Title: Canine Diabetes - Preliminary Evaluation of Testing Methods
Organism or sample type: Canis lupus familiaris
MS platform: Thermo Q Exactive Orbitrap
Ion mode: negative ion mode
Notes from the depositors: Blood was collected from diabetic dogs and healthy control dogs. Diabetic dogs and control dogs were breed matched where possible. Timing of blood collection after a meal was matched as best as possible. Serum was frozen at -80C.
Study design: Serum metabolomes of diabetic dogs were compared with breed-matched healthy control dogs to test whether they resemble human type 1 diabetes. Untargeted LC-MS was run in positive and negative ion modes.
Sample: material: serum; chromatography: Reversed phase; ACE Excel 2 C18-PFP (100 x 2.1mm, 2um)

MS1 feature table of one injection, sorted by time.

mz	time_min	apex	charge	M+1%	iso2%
108.0204	0.06	4.3e5	-	-	-
123.0314	0.06	3.9e5	-	-	-
134.0109	0.06	3.6e5	-	-	-
158.0472	0.06	2.3e5	-	-	-
122.0473	0.06	2.1e5	-	-	-
119.0250	0.06	2.1e5	-	-	-
124.0154	0.06	1.9e5	-	-	-
127.0175	0.06	1.9e5	-	-	-
123.0201	0.06	1.2e5	-	-	-
84.0198	0.06	1.1e5	-	-	-
121.0157	0.06	4.5e5	-	-	-
119.0364	0.06	4.0e5	-	-	-
110.0360	0.06	3.9e5	-	-	-
159.0425	0.06	3.8e5	-	-	-
165.9059	0.06	3.7e5	-	-	-
135.0315	0.06	3.7e5	-	-	-
120.0568	0.06	3.5e5	-	-	-
121.0520	0.06	3.4e5	-	-	-
133.0521	0.06	3.0e5	-	-	-
163.0626	0.06	2.9e5	-	-	-
132.0568	0.06	2.8e5	-	-	-
90.0094	0.06	2.6e5	-	-	-
134.0474	0.06	2.6e5	-	-	-
200.0438	0.06	2.5e5	-	-	-
148.0517	0.06	2.5e5	-	-	-
179.0565	0.06	2.4e5	-	-	-
94.0044	0.06	2.2e5	-	-	-
83.0358	0.06	2.0e5	-	-	-
203.9371	0.06	1.9e5	-	-	-
188.0327	0.06	1.9e5	-	-	-
199.0486	0.06	1.8e5	-	-	-
159.0675	0.06	1.7e5	-	-	-
148.0266	0.06	1.7e5	-	-	-
194.0304	0.06	1.6e5	-	-	-
171.0677	0.06	1.6e5	-	-	-
123.0565	0.06	1.5e5	-	-	-
186.0785	0.06	1.4e5	-	-	-
202.0483	0.06	1.4e5	-	-	-
104.0254	0.06	1.3e5	-	-	-
173.0582	0.06	1.2e5	-	-	-
96.0201	0.06	1.1e5	-	-	-
228.0388	0.06	1.1e5	-	-	-
134.0724	0.06	1.1e5	-	-	-
227.0547	0.06	1.1e5	-	-	-
187.0376	0.06	1.1e5	-	-	-
186.0533	0.06	1.1e5	-	-	-
179.0193	0.06	1.1e5	-	-	-
203.0318	0.06	9.4e4	-	-	-
184.0629	0.06	9.1e4	-	-	-
78.9183	0.06	8.6e4	-	-	-
198.0534	0.06	8.2e4	-	-	-
80.9163	0.06	7.9e4	-	-	-
214.0595	0.06	7.7e4	-	-	-
201.0642	0.06	7.7e4	-	-	-
190.0376	0.06	7.5e4	-	-	-
162.0675	0.06	7.4e4	-	-	-
201.0532	0.06	7.2e4	-	-	-
199.0375	0.06	6.3e4	-	-	-
148.0629	0.06	5.7e4	-	-	-
91.0298	0.06	5.6e4	-	-	-
227.0434	0.06	5.3e4	-	-	-
216.0638	0.06	5.0e4	-	-	-
242.0546	0.06	4.9e4	-	-	-
200.0579	0.06	4.6e4	-	-	-
177.0410	0.06	4.6e4	-	-	-
95.0360	0.06	4.6e4	-	-	-
168.9896	0.06	4.4e4	-	-	-
186.0422	0.06	4.2e4	-	-	-
241.0706	0.06	4.0e4	-	-	-
217.0474	0.06	3.2e4	-	-	-
84.9507	0.06	3.1e5	-	-	-
174.8872	0.06	2.6e5	-	-	-
165.0411	0.06	2.6e5	-	-	-
123.9021	0.06	2.3e5	-	-	-
149.9945	0.06	2.1e5	-	-	-
804.5761	0.06	1.4e5	-	-	-
126.9361	0.06	1.3e5	-	-	-
125.8999	0.06	1.2e5	-	-	-
82.0406	0.06	1.2e5	-	-	-
181.9764	0.06	6.2e4	-	-	-
162.9824	0.06	5.7e4	-	-	-
146.9233	0.07	4.5e5	-	-	-
109.9860	0.07	3.4e5	-	-	-
145.9236	0.07	3.2e5	-	-	-
134.8947	0.07	2.9e5	-	-	-
163.8976	0.07	2.4e5	-	-	-
99.9255	0.07	2.4e5	-	-	-
118.9270	0.07	2.4e5	-	-	-
194.9243	0.07	2.0e5	-	-	-
129.9758	0.07	1.9e5	-	-	-
328.9038	0.07	1.9e5	-	-	-
260.9163	0.07	1.8e5	-	-	-
148.9188	0.07	1.4e5	-	-	-
320.8885	0.07	1.3e5	-	-	-
102.9331	0.07	7.9e4	-	-	-
92.0067	0.07	7.7e4	-	-	-
262.9116	0.07	7.3e4	-	-	-
336.8585	0.07	5.6e4	-	-	-
472.8333	0.07	5.1e4	-	-	-
136.8950	0.07	5.1e4	-	-	-
138.8906	0.07	3.9e4	-	-	-
104.9288	0.07	3.3e4	-	-	-
326.9034	0.07	4.4e5	-	-	-
394.8907	0.07	3.8e5	-	-	-
310.9312	0.07	3.2e5	-	-	-
132.8679	0.07	2.8e5	-	-	-
134.8654	0.07	2.6e5	-	-	-
178.9777	0.07	2.4e5	-	-	-
128.9597	0.07	2.3e5	-	-	-
102.9488	0.07	1.9e5	-	-	-
378.9185	0.07	1.9e5	-	-	-
121.0295	0.07	1.5e5	-	-	-
143.9238	0.07	1.5e5	-	-	-
113.9808	0.07	1.3e5	-	-	-
139.8972	0.07	1.2e5	-	-	-
264.9344	0.07	1.1e5	-	-	-
136.8629	0.07	9.6e4	-	-	-
308.8637	0.07	9.5e4	-	-	-
150.9829	0.07	8.8e4	-	-	-
255.9162	0.07	8.6e4	-	-	-
137.0242	0.07	8.3e4	-	-	-
232.9145	0.07	7.8e4	-	-	-
446.9061	0.07	7.7e4	-	-	-
213.0552	0.07	7.5e4	-	-	-
257.9186	0.07	6.8e4	-	-	-
154.9742	0.07	6.4e4	-	-	-
207.9312	0.07	6.3e4	-	-	-
145.9418	0.07	5.3e4	-	-	-
377.0052	0.07	4.3e4	-	-	-
300.9027	0.07	4.2e4	-	-	-
323.9024	0.07	4.1e4	-	-	-
143.9390	0.08	4.4e5	-	-	-
125.0357	0.08	3.0e5	-	-	-
107.0251	0.08	2.9e5	-	-	-
111.0200	0.08	2.6e5	-	-	-
152.9785	0.08	2.6e5	-	-	-
164.9570	0.08	2.0e5	-	-	-
152.0466	0.08	1.9e5	-	-	-
140.0467	0.08	1.7e5	-	-	-
198.9363	0.08	1.6e5	-	-	-
231.9315	0.08	1.5e5	1	12	-
216.8536	0.08	1.5e5	-	-	-
240.9109	0.08	1.4e5	-	-	-
137.0356	0.08	1.4e5	-	-	-
127.0514	0.08	1.3e5	-	-	-
140.9862	0.08	1.1e5	-	-	-
164.0469	0.08	1.1e5	-	-	-
95.0248	0.08	1.1e5	-	-	-
97.0404	0.08	7.9e4	-	-	-
186.9323	0.08	6.6e4	-	-	-
177.8999	0.08	6.1e4	-	-	-
82.0294	0.08	6.0e4	-	-	-
185.9335	0.08	5.4e4	-	-	-
140.9394	0.08	5.4e4	-	-	-
99.9489	0.08	4.8e4	-	-	-
98.0357	0.08	4.2e4	-	-	-
130.0146	0.08	4.1e5	-	-	-
84.0087	0.08	2.5e5	-	-	-
123.0201	0.08	1.8e5	-	-	-
114.0196	0.08	1.7e5	-	-	-
124.0278	0.08	1.5e5	-	-	-
99.0197	0.08	1.3e5	-	-	-
155.9915	0.08	1.2e5	-	-	-
98.0245	0.08	1.2e5	-	-	-
157.0254	0.08	8.8e4	-	-	-
102.0195	0.08	8.8e4	-	-	-
139.0150	0.08	8.1e4	-	-	-
96.0088	0.08	7.0e4	-	-	-
103.0034	0.08	2.8e5	-	-	-
199.9812	0.08	1.0e5	-	-	-
171.9105	0.08	7.7e4	-	-	-
229.9158	0.08	7.4e4	-	-	-
89.0750	0.08	5.3e4	-	-	-
317.8956	0.08	3.2e4	-	-	-
185.9131	0.09	1.3e5	-	-	-
344.8798	0.09	8.2e4	-	-	-
227.9004	0.09	6.7e4	-	-	-
216.9392	0.09	4.0e4	-	-	-
72.0085	0.09	3.8e4	-	-	-
231.8947	0.09	3.7e4	-	-	-
204.0516	0.09	3.4e4	-	-	-
91.9985	0.09	3.1e4	-	-	-
305.9414	0.09	3.1e4	-	-	-
234.9023	0.09	3.0e4	-	-	-
230.8984	0.09	2.9e4	-	-	-
101.0242	0.10	1.8e5	-	-	-
197.0222	0.10	6.8e4	-	-	-
128.0354	0.10	4.7e4	-	-	-
156.8952	0.10	3.4e4	-	-	-
140.0354	0.10	3.4e4	-	-	-
127.0401	0.10	2.9e4	-	-	-
146.9466	0.10	1.7e5	-	-	-
178.8840	0.10	1.5e5	-	-	-
154.8985	0.10	3.5e4	-	-	-
164.8360	0.12	1.6e5	-	-	-
180.8809	0.12	5.2e4	-	-	-
115.9908	0.12	4.8e4	-	-	-
186.0020	0.12	3.2e4	-	-	-
158.8467	0.12	3.0e4	-	-	-
105.0191	0.13	5.2e4	-	-	-
